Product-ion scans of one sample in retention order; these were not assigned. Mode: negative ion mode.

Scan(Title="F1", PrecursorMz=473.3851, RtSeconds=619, mz=[457.3521,473.3872], rel_int=[18,100])

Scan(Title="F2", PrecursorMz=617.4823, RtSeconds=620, mz=[126.9063,363.1847,364.1860,531.3728,532.3759,601.4492,602.4543,603.4468,617.4812], rel_int=[14,74,25,90,43,100,44,15,58])

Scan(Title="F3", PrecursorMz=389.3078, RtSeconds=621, mz=[329.2896], rel_int=[100])

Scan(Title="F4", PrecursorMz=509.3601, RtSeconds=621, mz=[115.0404,241.2116], rel_int=[93,100])

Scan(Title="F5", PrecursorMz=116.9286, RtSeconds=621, mz=[100.9252,116.9291], rel_int=[62,100])

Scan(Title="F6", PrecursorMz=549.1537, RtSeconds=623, mz=[533.3428,533.3520], rel_int=[100,98])

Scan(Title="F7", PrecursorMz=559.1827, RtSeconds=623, mz=[112.9979,124.9253,126.9215,228.8353,411.4014], rel_int=[51,46,100,55,44])

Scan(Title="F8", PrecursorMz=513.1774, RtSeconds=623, mz=[126.9061,467.2314], rel_int=[100,100])

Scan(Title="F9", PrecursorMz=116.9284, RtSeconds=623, mz=[100.9267,116.9282], rel_int=[29,100])

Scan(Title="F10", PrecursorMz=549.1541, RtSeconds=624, mz=[533.3499,533.3596], rel_int=[95,100])

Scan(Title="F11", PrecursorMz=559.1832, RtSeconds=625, mz=[124.9240,126.9223,227.2047], rel_int=[65,100,16])

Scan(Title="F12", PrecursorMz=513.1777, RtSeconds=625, mz=[126.9066], rel_int=[100])

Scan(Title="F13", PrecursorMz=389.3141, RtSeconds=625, mz=[329.2803], rel_int=[100])

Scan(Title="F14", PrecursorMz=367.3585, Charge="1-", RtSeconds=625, mz=[126.9050,367.3586], rel_int=[4,100])

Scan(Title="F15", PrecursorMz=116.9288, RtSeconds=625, mz=[100.9258,116.9286], rel_int=[31,100])

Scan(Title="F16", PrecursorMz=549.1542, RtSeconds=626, mz=[126.9057,501.4190,533.3508], rel_int=[66,51,100])

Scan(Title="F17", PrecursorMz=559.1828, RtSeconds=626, mz=[124.9253,126.9212,227.2053], rel_int=[63,100,23])

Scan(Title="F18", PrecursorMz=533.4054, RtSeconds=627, mz=[126.9047,387.2726,457.3540,468.7328,473.3853,474.3868,475.3866,476.3873,533.4006], rel_int=[6,3,3,4,100,43,8,3,7])

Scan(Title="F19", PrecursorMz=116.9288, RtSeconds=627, mz=[100.9262,116.9286], rel_int=[54,100])

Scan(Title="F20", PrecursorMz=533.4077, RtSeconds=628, mz=[126.9053,219.0913,341.8502,447.3325,473.3848,474.3874,475.3906,533.4007], rel_int=[4,3,3,3,100,35,9,6])

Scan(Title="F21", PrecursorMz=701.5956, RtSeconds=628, mz=[126.9053,305.0019,312.2885,313.2927,368.3515,456.2734,496.2863,518.2407,641.5715,642.5757,643.5775], rel_int=[5,6,17,10,6,5,5,5,100,50,18])

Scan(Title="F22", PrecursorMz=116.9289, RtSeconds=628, mz=[100.9257,116.9274], rel_int=[100,77])

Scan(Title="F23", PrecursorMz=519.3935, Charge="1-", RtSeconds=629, mz=[110.9738,267.0417,459.3243,473.3864,474.3873,475.3849], rel_int=[11,10,15,100,46,10])

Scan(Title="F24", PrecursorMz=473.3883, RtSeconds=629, mz=[219.0867,387.2736,457.3588,473.3846], rel_int=[8,9,27,100])

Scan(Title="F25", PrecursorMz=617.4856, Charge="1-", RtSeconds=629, mz=[126.9051,363.1846,364.1873,365.1839,531.3699,532.3591,532.3788,601.4510,602.4534,603.4286,617.4907], rel_int=[15,95,19,9,90,16,33,100,33,9,17])

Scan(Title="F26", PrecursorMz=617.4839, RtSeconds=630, mz=[126.9052,363.1836,364.1848,494.2794,531.3726,532.3730,533.3705,601.4511,602.4514,603.4615,617.4857], rel_int=[12,100,24,9,91,19,9,98,22,10,30])

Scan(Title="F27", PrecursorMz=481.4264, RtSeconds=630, mz=[127.0396,481.4264], rel_int=[100,69])

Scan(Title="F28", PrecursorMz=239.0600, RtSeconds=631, mz=[221.0670,222.0681,223.0276], rel_int=[100,41,46])

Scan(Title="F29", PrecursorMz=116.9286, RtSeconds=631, mz=[100.9256,116.9284], rel_int=[35,100])

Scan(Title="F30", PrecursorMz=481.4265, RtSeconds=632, mz=[127.0397,128.0447,255.2317,437.4273,481.4223], rel_int=[100,50,71,43,93])

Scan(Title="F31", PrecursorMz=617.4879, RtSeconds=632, mz=[126.9049,363.1829,364.1888,531.3706,532.3741,533.3768,601.4495,602.4528,603.4488,617.4797], rel_int=[13,93,22,100,45,12,76,45,9,55])

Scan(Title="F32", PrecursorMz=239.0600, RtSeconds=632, mz=[154.0604,221.0639,222.0662,223.0276], rel_int=[56,100,54,71])

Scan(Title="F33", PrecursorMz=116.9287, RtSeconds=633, mz=[100.9251,116.9280], rel_int=[30,100])

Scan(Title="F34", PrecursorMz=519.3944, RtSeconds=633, mz=[459.3296,473.3599,473.3832,474.2693,474.3871,475.3894], rel_int=[8,8,100,8,35,13])

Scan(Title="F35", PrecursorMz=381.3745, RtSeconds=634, mz=[126.9056,381.3729], rel_int=[24,100])

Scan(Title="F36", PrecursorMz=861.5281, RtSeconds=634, mz=[861.5320], rel_int=[100])

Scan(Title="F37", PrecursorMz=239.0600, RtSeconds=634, mz=[118.9627,221.0676,222.0698,223.0280,224.0287], rel_int=[37,100,58,88,34])

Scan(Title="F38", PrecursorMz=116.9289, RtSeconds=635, mz=[100.9258,116.9283], rel_int=[31,100])

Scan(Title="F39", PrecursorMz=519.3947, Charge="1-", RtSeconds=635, mz=[112.9836,126.9042,473.3861,474.3892,475.3829,482.0599], rel_int=[7,12,100,33,6,6])

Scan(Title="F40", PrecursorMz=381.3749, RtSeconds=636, mz=[126.9050,381.3742], rel_int=[31,100])

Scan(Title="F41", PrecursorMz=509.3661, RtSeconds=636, mz=[126.9059], rel_int=[100])

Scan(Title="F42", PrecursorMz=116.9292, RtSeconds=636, mz=[100.9251,116.9284], rel_int=[43,100])

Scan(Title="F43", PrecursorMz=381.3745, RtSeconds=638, mz=[126.9044,284.2671,381.3727], rel_int=[33,14,100])

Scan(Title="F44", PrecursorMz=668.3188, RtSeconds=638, mz=[116.9294,242.2135,533.3516,620.4867], rel_int=[100,23,58,35])

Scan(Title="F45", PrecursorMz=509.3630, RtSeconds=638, mz=[126.9058], rel_int=[100])

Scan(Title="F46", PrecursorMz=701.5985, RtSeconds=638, mz=[126.9004,227.2023,253.2145,284.9985,312.2927,313.2947,370.3684,491.6634,641.5753,642.5778,643.5706], rel_int=[4,9,5,4,23,8,4,5,100,49,16])

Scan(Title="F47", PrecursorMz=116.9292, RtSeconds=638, mz=[100.9263,116.9285], rel_int=[53,100])

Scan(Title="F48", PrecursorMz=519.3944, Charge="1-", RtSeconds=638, mz=[219.1180,388.2475,473.3845,474.3893,475.3856], rel_int=[11,9,100,56,8])

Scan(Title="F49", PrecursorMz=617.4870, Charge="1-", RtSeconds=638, mz=[126.9061,363.1848,364.1887,365.1804,531.3719,532.3727,533.3751,570.5110,601.4512,602.4246,602.4529,603.4424,603.4561,617.4810], rel_int=[30,100,20,12,97,28,14,9,81,7,40,8,12,24])

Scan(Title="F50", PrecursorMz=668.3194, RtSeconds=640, mz=[116.9285,312.2942,533.3507,534.3530], rel_int=[100,24,39,22])

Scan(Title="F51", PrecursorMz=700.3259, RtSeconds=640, mz=[126.9052,227.1983,312.2898,313.2919,321.0036,368.3501,456.2670,476.2720,496.2829,641.5745,642.5768,643.5724], rel_int=[9,11,24,7,5,5,8,8,4,100,39,4])

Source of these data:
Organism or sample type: Asparagopsis taxiformis
Acquired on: Bruker timsTOF
Sampling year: 2021
Material: gametophyte thalli
Time: Summer
This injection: month: 8
Title: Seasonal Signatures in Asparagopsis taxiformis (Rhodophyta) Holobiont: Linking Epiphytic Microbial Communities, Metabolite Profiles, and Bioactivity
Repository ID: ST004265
